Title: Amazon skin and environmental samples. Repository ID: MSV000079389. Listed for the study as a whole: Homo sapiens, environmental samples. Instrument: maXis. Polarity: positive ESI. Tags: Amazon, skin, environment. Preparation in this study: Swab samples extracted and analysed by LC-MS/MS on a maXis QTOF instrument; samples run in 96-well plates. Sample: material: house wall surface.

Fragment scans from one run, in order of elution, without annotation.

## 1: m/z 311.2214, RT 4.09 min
99.042 23
99.080 25
107.084 14
109.062 13
109.101 19
111.079 13
121.099 13
123.078 15
125.097 21
127.072 13
127.111 48
128.115 13
135.079 17
137.098 14
141.089 13
149.099 26
151.111 16
155.106 35
165.126 17
169.120 30
183.136 15
189.128 21
193.159 50
199.151 15
209.118 39
211.169 100
217.163 13
235.169 17
275.202 34
276.203 34
293.169 17
293.212 82
294.215 30
295.190 53
295.225 15
311.224 74

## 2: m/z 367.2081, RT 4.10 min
99.042 31
103.064 26
109.023 48
121.100 26
123.043 41
123.082 31
124.990 26
125.056 26
125.096 28
127.108 26
142.104 26
147.119 26
151.079 34
153.094 30
156.138 35
167.101 38
173.115 42
183.096 45
185.114 27
189.094 26
195.098 74
197.055 27
207.136 47
211.118 31
220.105 30
249.146 34
249.174 26
261.136 28
267.156 51
279.131 26
301.140 29
333.173 27
348.667 26
365.197 86
365.227 94
367.203 100

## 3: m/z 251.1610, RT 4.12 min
107.084 18
109.064 16
109.102 16
117.069 16
123.120 23
127.076 21
127.117 20
139.073 28
145.096 17
149.130 17
151.079 27
153.069 15
159.085 19
165.132 22
175.115 25
179.135 16
180.100 20
190.162 16
191.108 33
191.136 17
191.186 20
194.055 21
197.053 20
197.141 17
207.167 17
209.028 17
217.162 18
224.167 16
230.079 19
231.087 17
234.228 16
235.130 16
235.168 32
241.090 22
249.105 16
251.161 100

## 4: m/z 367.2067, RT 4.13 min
85.031 18
99.042 21
107.088 19
123.041 26
133.096 18
147.116 18
149.096 18
169.071 22
183.102 28
193.082 18
195.094 33
196.149 22
199.101 21
213.101 18
227.139 23
230.199 18
231.075 19
233.107 19
234.190 18
247.134 35
247.172 25
249.139 18
250.110 19
267.161 26
268.206 18
275.162 20
289.144 32
333.202 25
348.091 18
348.190 22
349.198 28
350.255 21
351.219 29
365.196 83
365.262 21
367.204 100

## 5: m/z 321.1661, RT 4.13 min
95.049 15
95.081 16
107.056 15
113.019 17
117.075 14
125.065 14
127.079 20
137.060 16
138.092 14
138.136 15
151.072 15
161.097 20
165.098 14
168.113 16
168.147 17
178.089 16
179.040 15
192.086 16
207.097 14
207.138 14
209.160 15
213.083 19
220.177 15
235.127 15
237.128 18
242.123 15
243.087 18
243.120 15
243.169 16
265.163 15
273.115 15
302.181 16
303.167 31
305.208 19
319.188 38
321.168 100

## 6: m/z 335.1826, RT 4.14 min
89.056 4
91.053 2
133.084 4
134.075 2
137.095 3
155.102 4
166.083 2
182.104 2
184.076 3
189.077 2
193.132 2
194.088 2
195.121 3
209.177 3
219.068 3
220.090 3
228.110 3
233.077 2
239.226 2
246.120 3
250.151 3
264.174 3
268.166 2
275.090 3
275.212 2
277.181 6
278.197 3
286.171 2
291.168 2
317.171 5
317.209 6
319.235 2
319.273 2
333.173 5
333.198 5
335.183 100

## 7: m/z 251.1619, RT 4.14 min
85.063 6
97.063 5
106.068 5
125.056 6
125.094 8
127.074 5
127.112 8
133.098 8
135.116 11
139.077 7
147.118 7
153.131 7
159.120 6
167.112 11
171.067 8
173.138 8
175.110 10
177.124 5
179.143 7
181.117 7
191.144 5
193.112 5
193.166 5
194.091 6
203.103 6
214.091 6
215.137 6
227.100 8
231.096 6
231.120 7
232.131 6
233.092 6
233.118 10
233.157 5
235.169 8
251.161 100

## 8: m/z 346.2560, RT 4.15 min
81.072 15
85.033 14
114.100 23
119.087 14
123.082 19
123.125 15
125.063 16
125.099 23
139.108 14
143.105 13
151.109 14
155.108 41
160.052 29
165.127 18
173.089 17
175.148 20
181.131 16
189.147 17
190.128 35
192.076 17
200.117 20
203.089 13
207.133 14
228.113 16
233.113 13
253.071 14
263.215 19
267.194 18
268.114 18
293.208 23
307.105 14
309.206 18
311.223 100
312.228 15
328.243 23
346.253 19

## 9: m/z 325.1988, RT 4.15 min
93.070 45
95.084 36
97.070 35
107.081 58
111.075 33
113.057 34
115.060 42
121.093 43
123.083 33
125.102 39
133.099 36
135.075 34
138.103 33
155.111 52
155.145 37
161.092 41
163.111 39
169.118 35
189.127 40
225.124 39
228.104 35
241.100 39
247.126 34
247.154 42
249.161 36
251.167 55
282.155 35
282.185 34
289.175 53
291.160 33
300.069 33
307.179 100
307.240 35
309.165 47
323.186 62
325.197 68

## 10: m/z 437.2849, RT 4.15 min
103.039 5
111.083 5
137.059 5
160.129 5
167.063 8
171.109 8
171.140 5
172.096 5
193.126 5
196.132 5
205.087 7
209.123 5
227.071 5
243.151 5
251.159 15
252.165 6
267.149 6
271.170 5
273.138 5
279.136 5
280.128 6
325.162 5
331.129 5
364.132 5
373.152 6
375.155 5
377.233 10
403.292 5
417.253 6
420.264 6
421.224 6
422.244 5
435.189 12
435.236 30
435.267 16
437.287 100

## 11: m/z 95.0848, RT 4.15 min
95.052 25
95.085 100
95.129 5
95.149 7

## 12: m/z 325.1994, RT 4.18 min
83.049 28
95.084 38
99.047 45
113.063 38
113.098 34
127.072 38
129.078 24
135.079 41
149.094 27
149.130 32
151.113 37
153.094 33
154.082 23
155.112 23
165.091 29
167.079 28
167.108 30
168.083 23
177.093 24
202.133 23
213.106 24
225.163 24
226.145 38
248.158 25
267.156 23
285.288 37
289.177 32
289.210 34
291.081 25
291.162 23
291.192 57
306.200 27
307.195 48
309.206 32
323.177 73
325.196 100

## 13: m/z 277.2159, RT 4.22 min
95.085 31
99.042 39
105.033 32
107.084 51
108.080 35
109.060 31
109.103 57
121.102 62
125.063 33
128.118 40
128.984 33
135.085 40
136.085 40
145.099 32
149.025 100
153.094 32
157.102 34
183.103 34
188.068 37
196.091 49
198.999 38
203.090 40
208.089 75
209.166 37
215.122 30
215.157 35
219.147 38
234.104 38
235.130 33
241.010 35
241.140 31
243.107 65
249.152 42
257.119 34
259.137 34
275.136 34

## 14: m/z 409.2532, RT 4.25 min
85.069 18
113.096 21
125.094 37
127.074 32
143.106 25
149.093 20
160.119 19
161.093 21
165.057 21
167.076 19
169.048 19
183.099 32
193.084 23
194.152 19
196.999 21
205.122 24
209.117 28
223.092 18
225.108 27
235.130 20
237.161 19
240.113 19
249.151 25
251.159 46
252.162 18
317.684 22
318.674 19
343.146 20
364.235 22
375.200 31
393.216 20
393.262 26
407.201 55
407.240 40
407.341 20
409.250 100

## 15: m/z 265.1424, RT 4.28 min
81.069 18
83.082 16
85.064 20
95.081 19
99.044 16
105.073 19
107.044 17
107.087 21
113.055 20
122.024 16
124.049 17
125.094 16
127.043 16
137.094 17
155.106 30
161.090 16
163.109 26
171.093 16
174.071 17
175.110 16
176.067 18
183.122 17
185.083 16
191.070 18
204.981 16
205.127 25
207.133 21
209.157 15
211.137 18
213.122 20
232.100 15
235.087 17
246.151 18
247.173 23
249.189 18
265.141 100

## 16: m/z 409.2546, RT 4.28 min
97.098 23
99.041 31
107.083 38
121.108 22
123.042 33
123.080 24
125.093 38
127.072 31
143.106 48
151.114 32
153.093 27
155.105 22
161.140 21
164.113 22
165.091 23
167.105 38
179.106 24
189.127 33
193.157 23
205.128 65
206.092 22
211.169 22
222.094 23
223.123 28
236.136 25
247.129 21
250.176 34
265.139 22
315.233 23
336.223 37
341.153 22
349.199 24
356.291 25
393.264 22
407.236 77
409.251 100

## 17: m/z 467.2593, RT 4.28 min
114.091 32
123.112 28
139.083 20
139.110 19
161.102 23
171.099 20
173.130 23
199.128 19
201.128 20
217.108 20
221.079 23
227.056 19
227.190 19
251.128 56
251.161 32
265.141 31
280.151 25
291.192 26
293.138 33
295.189 20
296.173 20
303.121 34
305.667 22
307.146 33
309.167 25
325.161 22
337.158 23
351.174 22
354.186 25
363.210 22
407.243 25
415.162 20
449.236 24
464.275 22
465.253 73
467.259 100

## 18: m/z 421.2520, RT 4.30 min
85.065 9
95.048 17
109.064 10
135.088 10
140.115 11
151.116 12
157.081 10
163.053 11
165.105 10
173.122 10
183.097 15
187.111 9
214.129 9
223.097 12
224.122 10
227.126 26
229.140 11
239.088 12
246.134 9
250.157 10
259.147 10
271.170 9
277.124 10
296.183 11
305.134 13
323.160 11
331.204 9
335.184 10
347.176 9
361.194 10
384.208 11
403.205 13
403.254 9
419.238 57
419.733 11
421.254 100

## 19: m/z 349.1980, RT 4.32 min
139.114 5
160.044 4
163.074 4
167.110 3
169.117 4
175.111 3
177.090 3
184.073 3
189.053 3
192.078 6
192.100 4
201.103 4
203.064 4
204.074 4
209.124 4
213.115 3
215.122 4
217.045 3
217.089 4
219.030 4
239.094 4
241.109 4
242.999 3
248.136 4
263.134 8
264.083 3
273.141 4
277.171 5
283.164 3
312.131 3
315.195 5
321.166 4
330.236 3
331.184 8
347.185 8
349.196 100

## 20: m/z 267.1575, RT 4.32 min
105.070 14
107.085 14
109.098 8
121.058 7
127.075 8
155.104 7
160.121 8
165.129 7
167.084 7
170.073 7
171.091 9
173.130 7
176.146 7
180.137 7
181.091 9
181.121 7
183.144 7
186.116 10
187.128 8
189.086 7
189.127 10
193.123 7
203.138 8
207.104 9
209.118 8
221.076 7
227.067 7
237.103 8
249.112 10
249.148 12
250.149 9
251.130 15
251.162 11
251.197 11
253.080 7
267.156 100

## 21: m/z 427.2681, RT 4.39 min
86.040 51
111.079 52
117.093 69
120.087 57
123.050 49
125.098 82
135.112 52
137.059 53
139.112 67
143.103 54
161.145 47
163.076 62
163.105 47
166.099 48
168.044 48
169.105 52
172.101 77
183.138 66
189.133 79
195.796 50
206.152 50
211.103 65
216.135 67
233.213 47
246.108 49
310.182 47
325.159 100
359.257 54
371.267 60
375.255 50
377.264 75
378.254 50
391.246 55
407.285 62
409.254 49
425.241 61

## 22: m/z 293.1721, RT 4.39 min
93.066 45
93.915 30
95.085 33
99.045 36
107.085 28
111.083 42
111.113 28
112.996 33
119.086 40
121.060 28
123.079 39
125.059 28
129.092 36
133.071 29
139.111 32
145.103 31
151.098 46
167.106 44
171.081 30
171.100 48
177.124 28
187.120 34
193.046 30
197.069 33
201.165 40
225.055 38
233.168 31
244.116 28
249.124 29
265.089 29
275.166 55
275.199 54
277.225 64
286.092 33
291.121 31
293.169 100

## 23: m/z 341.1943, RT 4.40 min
85.064 44
105.066 46
107.080 44
111.115 42
140.078 45
145.067 42
155.125 56
157.099 75
159.090 53
164.124 42
171.099 78
172.102 60
173.102 42
175.077 54
181.054 48
198.117 44
202.139 61
205.132 53
207.058 44
211.146 47
220.120 98
223.136 66
229.982 43
235.123 43
238.044 45
245.077 47
252.057 43
264.129 47
267.175 42
289.176 44
305.170 47
309.146 47
309.206 54
323.218 72
339.185 100
339.214 94

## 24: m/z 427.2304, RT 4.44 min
95.052 10
99.042 8
103.062 6
107.090 7
119.083 6
121.102 8
123.043 10
125.101 9
135.085 6
153.087 6
155.114 7
157.104 7
157.122 6
161.061 7
162.143 7
171.124 8
184.086 7
234.161 7
247.135 7
249.110 6
267.144 7
271.157 7
277.177 6
279.119 9
281.167 7
301.096 6
309.198 7
320.169 6
344.219 7
371.232 7
391.219 6
410.213 6
412.180 8
425.216 7
425.259 10
427.227 100

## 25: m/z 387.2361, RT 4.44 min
85.064 23
97.066 19
101.062 21
105.071 29
111.048 21
125.097 58
135.074 32
163.110 17
165.121 17
170.130 18
172.083 18
173.078 22
182.122 19
199.097 18
205.123 29
206.126 18
207.101 17
227.145 21
231.053 18
233.210 25
245.142 17
257.084 17
257.170 18
268.117 18
277.224 22
323.197 18
343.207 21
349.201 19
349.240 24
369.233 22
371.161 20
380.065 19
385.176 17
385.211 23
385.291 36
387.234 100

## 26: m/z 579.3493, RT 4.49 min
91.057 11
167.107 11
181.048 17
209.086 11
213.164 15
231.184 13
237.061 11
251.215 11
267.155 15
294.684 12
297.163 11
299.161 12
307.159 11
310.206 12
315.082 11
331.129 11
335.174 14
337.191 11
355.187 12
358.197 12
363.205 11
365.192 11
365.227 12
379.209 33
380.230 11
381.223 12
436.213 11
447.274 14
505.284 12
519.311 14
523.324 13
541.366 15
561.335 12
576.301 15
577.326 51
579.347 100

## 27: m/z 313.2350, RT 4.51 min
95.050 91
106.072 33
109.100 48
119.085 42
122.104 40
127.114 37
136.118 39
147.116 33
153.091 36
155.105 46
156.137 33
157.085 32
165.095 46
166.122 36
167.107 65
174.131 35
183.111 40
195.103 33
211.167 50
213.160 35
226.127 64
234.122 35
259.064 34
259.169 32
275.199 76
276.200 38
277.182 51
277.216 100
279.200 44
293.172 42
294.204 34
295.189 42
295.225 40
296.221 50
297.213 37
311.189 40

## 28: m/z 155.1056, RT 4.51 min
85.028 29
91.051 29
95.052 27
95.084 43
97.062 19
109.071 30
109.103 53
113.058 31
119.086 26
122.024 26
131.056 27
137.059 20
137.095 23
155.107 100

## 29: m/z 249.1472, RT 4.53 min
76.904 16
81.072 18
85.071 23
111.054 19
121.104 27
125.090 15
135.074 14
139.110 13
147.074 17
148.076 16
149.026 16
154.112 18
155.105 14
157.102 18
157.130 16
158.992 20
161.009 16
162.093 14
163.107 11
165.137 23
165.183 26
169.120 15
171.112 16
175.074 14
189.108 20
198.041 12
208.095 13
215.130 18
219.077 19
225.085 14
231.101 16
231.140 19
232.119 13
233.116 15
233.997 14
249.147 100

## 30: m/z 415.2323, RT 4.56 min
93.070 11
97.065 12
100.051 11
125.093 24
127.109 11
139.051 11
141.094 19
143.108 11
143.989 12
167.105 16
171.106 19
179.106 11
185.095 13
189.114 23
193.093 12
203.138 13
209.116 14
212.109 16
214.083 12
227.124 18
231.132 14
237.181 12
247.098 13
249.143 18
277.145 13
282.238 11
291.162 16
296.160 12
301.166 12
378.239 11
379.241 20
397.206 14
404.244 12
412.992 11
413.259 13
415.228 100

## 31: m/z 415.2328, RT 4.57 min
75.042 10
97.104 13
107.084 14
123.081 14
125.093 31
127.081 10
135.125 9
147.078 9
151.125 10
153.096 17
155.105 16
167.038 9
171.103 25
175.113 16
183.103 11
189.116 10
194.109 10
213.127 10
227.125 28
229.127 9
231.096 10
233.115 10
237.097 9
239.085 11
239.125 10
249.157 9
255.091 9
298.292 9
331.227 9
359.223 11
389.185 10
397.226 17
405.216 9
413.262 10
413.320 10
415.231 100

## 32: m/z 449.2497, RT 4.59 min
87.050 14
113.062 21
125.097 19
132.107 14
153.086 12
161.052 14
167.110 19
188.982 13
193.114 15
223.138 18
225.120 12
227.128 35
228.132 15
245.138 28
249.145 12
251.126 24
267.157 15
279.154 12
290.216 14
314.232 13
333.160 31
351.225 12
367.220 12
391.212 14
393.200 14
397.218 15
398.230 15
413.230 15
415.240 39
416.232 14
419.237 14
431.254 14
433.258 21
447.239 42
447.273 22
449.250 100

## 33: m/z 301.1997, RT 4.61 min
95.085 15
99.083 15
107.084 17
108.087 17
111.042 21
115.070 14
125.095 17
127.045 14
130.045 21
135.079 15
137.059 15
141.129 16
143.070 19
147.069 14
148.078 32
151.150 21
153.092 22
161.102 23
170.107 16
172.164 20
183.097 15
201.094 26
206.115 16
212.147 18
217.127 14
241.162 21
243.135 15
256.209 15
265.144 16
265.184 14
267.158 14
283.190 31
284.196 14
285.165 14
290.169 16
301.198 100

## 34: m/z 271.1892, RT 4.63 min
83.052 76
89.063 57
93.068 71
107.083 46
111.080 50
116.961 46
119.084 73
121.064 50
128.105 51
131.085 49
133.050 59
147.139 47
149.125 69
151.113 100
153.128 54
154.070 47
155.103 54
156.095 52
161.067 53
161.132 52
174.105 50
187.117 45
193.153 73
209.126 58
217.160 46
224.057 65
232.106 66
235.142 49
239.076 47
241.075 46
252.172 52
253.140 76
253.180 94
254.194 57
258.118 59
261.075 46

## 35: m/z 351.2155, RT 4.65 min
95.089 17
96.049 17
107.085 15
125.096 18
139.078 19
162.098 20
167.040 24
174.107 17
179.077 16
180.145 15
185.032 17
185.078 18
187.112 19
190.132 16
209.132 16
209.152 15
215.052 15
223.103 15
231.144 15
234.192 16
235.170 16
246.070 17
263.170 16
269.180 16
287.105 15
293.225 15
298.175 15
332.185 17
333.201 19
333.295 18
334.212 25
335.189 36
338.137 15
349.151 20
349.201 48
351.211 100

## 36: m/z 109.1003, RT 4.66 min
97.115 2
98.513 28
109.100 100

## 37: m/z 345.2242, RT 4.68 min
89.064 17
95.084 14
97.068 13
99.081 15
109.062 15
121.097 14
127.072 14
157.127 14
161.059 16
165.088 14
165.134 18
167.110 15
171.099 16
174.088 17
181.107 30
193.120 16
198.061 17
202.026 14
209.118 14
223.088 14
225.091 14
235.164 15
249.149 14
249.185 19
259.096 15
275.097 15
286.224 14
293.212 20
306.280 14
311.214 19
325.216 15
326.215 14
326.655 14
329.217 19
343.247 25
345.224 100

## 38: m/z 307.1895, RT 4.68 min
75.097 39
83.051 52
83.086 42
89.059 66
93.076 52
95.050 49
99.081 37
107.089 46
109.062 40
113.052 37
125.064 45
125.098 40
135.081 38
140.080 40
143.110 42
153.158 48
161.091 40
161.132 37
163.086 40
165.091 37
165.129 38
173.098 43
198.109 43
203.113 45
205.157 41
212.147 38
215.082 42
234.119 44
235.139 43
247.104 52
265.047 39
267.126 38
291.197 68
298.161 42
305.150 56
307.187 100

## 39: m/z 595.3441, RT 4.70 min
107.048 83
110.882 20
143.106 28
155.073 20
157.112 23
169.094 19
177.108 20
183.106 23
184.095 29
187.079 20
207.070 21
249.142 33
265.183 23
269.066 26
283.173 29
296.143 21
297.147 45
313.161 25
321.157 25
352.219 21
361.228 25
366.184 20
377.199 19
379.212 20
380.222 19
419.243 20
435.249 20
479.251 25
505.344 21
537.278 21
563.389 26
577.314 23
577.354 23
592.358 28
593.331 78
595.344 100

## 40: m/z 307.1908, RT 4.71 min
107.088 22
108.087 21
109.065 25
109.101 20
113.096 33
123.078 21
139.068 20
141.091 34
143.089 21
151.040 23
151.102 21
157.157 24
159.115 37
161.105 26
181.080 20
181.121 30
184.084 21
185.089 19
190.121 18
191.105 20
193.125 45
204.097 22
208.101 23
217.139 19
221.210 19
235.075 18
243.024 19
247.116 19
259.085 22
263.922 22
265.162 21
285.098 22
291.190 23
291.253 54
305.132 19
307.188 100
